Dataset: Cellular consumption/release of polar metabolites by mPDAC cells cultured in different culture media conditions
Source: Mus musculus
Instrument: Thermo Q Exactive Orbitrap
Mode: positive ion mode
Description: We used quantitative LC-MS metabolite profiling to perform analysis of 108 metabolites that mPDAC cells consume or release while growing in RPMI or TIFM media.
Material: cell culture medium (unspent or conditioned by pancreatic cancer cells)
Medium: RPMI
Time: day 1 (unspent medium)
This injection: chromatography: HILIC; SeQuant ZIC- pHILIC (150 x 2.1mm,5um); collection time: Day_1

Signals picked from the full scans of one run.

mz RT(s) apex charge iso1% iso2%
156.077 450 2.2e5 - - -
301.172 450 8.3e4 - - -
302.276 450 8.2e4 - - -
116.072 450 7.5e4 - - -
227.087 450 6.8e4 - - -
181.100 450 6.5e4 - - -
171.121 450 5.7e4 - - -
156.071 450 4.6e4 - - -
136.043 451 3.5e5 - - -
152.057 451 8.6e4 - - -
316.190 451 8.4e4 - - -
147.081 451 6.5e4 - - -
202.108 451 5.2e4 - - -
276.158 451 4.6e4 - - -
283.073 452 2.3e5 - - -
137.083 452 1.2e5 - - -
162.078 452 9.1e4 - - -
157.061 452 5.0e4 - - -
354.337 453 6.2e4 - - -
151.087 453 4.8e4 - - -
243.080 454 2.7e5 - - -
118.123 454 2.0e5 - - -
262.150 454 6.4e4 - - -
401.888 454 5.7e4 - - -
104.061 454 4.4e4 - - -
129.103 456 5.4e5 1 10 -
264.156 456 4.2e5 - - -
195.135 456 1.7e5 - - -
119.084 456 1.3e5 - - -
346.195 456 7.4e4 - - -
246.134 456 6.5e4 - - -
286.153 456 6.3e4 - - -
388.343 456 5.7e4 - - -
130.087 457 4.6e5 - - -
118.073 457 2.5e5 - - -
247.149 457 1.2e5 - - -
378.170 457 1.2e5 - - -
161.097 457 1.1e5 - - -
178.108 457 9.7e4 - - -
215.103 457 6.7e4 - - -
75.114 457 4.7e4 - - -
170.093 458 4.6e5 - - -
118.080 458 3.6e5 - - -
265.102 458 1.7e5 - - -
236.145 458 1.3e5 - - -
199.145 458 1.0e5 - - -
208.128 458 9.6e4 - - -
301.152 458 9.1e4 - - -
217.119 458 7.4e4 - - -
231.134 458 7.2e4 - - -
82.048 458 6.5e4 - - -
106.075 458 5.6e4 - - -
118.093 459 2.8e5 - - -
145.986 459 8.1e4 - - -
356.219 460 5.9e5 1 23 -
162.051 460 2.5e5 - - -
212.087 460 1.7e5 - - -
662.509 460 1.5e5 - - -
243.120 460 1.5e5 - - -
112.087 460 1.4e5 - - -
411.286 460 1.4e5 - - -
360.199 460 1.2e5 - - -
168.124 460 1.1e5 - - -
167.102 460 1.0e5 - - -
261.145 460 9.1e4 - - -
506.435 460 7.9e4 - - -
328.219 460 7.2e4 - - -
90.458 460 6.8e4 - - -
89.217 460 6.6e4 - - -
158.154 462 4.4e5 - - -
119.084 462 3.9e5 - - -
76.094 462 3.0e5 - - -
196.064 462 2.6e5 - - -
212.085 462 2.0e5 - - -
455.422 462 1.8e5 - - -
122.100 462 1.8e5 - - -
315.159 462 1.5e5 - - -
267.146 462 1.4e5 - - -
202.043 462 1.3e5 - - -
278.174 462 1.3e5 - - -
164.130 462 1.2e5 - - -
456.425 462 1.1e5 - - -
172.110 462 8.7e4 - - -
116.015 462 8.7e4 - - -
226.108 462 8.4e4 - - -
96.081 462 8.2e4 - - -
130.864 462 7.9e4 - - -
85.207 462 6.4e4 - - -
213.143 462 6.2e4 - - -
125.108 462 6.1e4 - - -
116.127 462 5.6e4 - - -
73.084 463 3.4e5 - - -
424.129 463 2.1e5 - - -
212.106 463 2.0e5 - - -
250.115 463 2.0e5 - - -
215.095 463 1.1e5 - - -
355.093 463 9.3e4 - - -
301.949 463 7.8e4 - - -
320.607 463 7.6e4 - - -
98.849 463 7.5e4 - - -
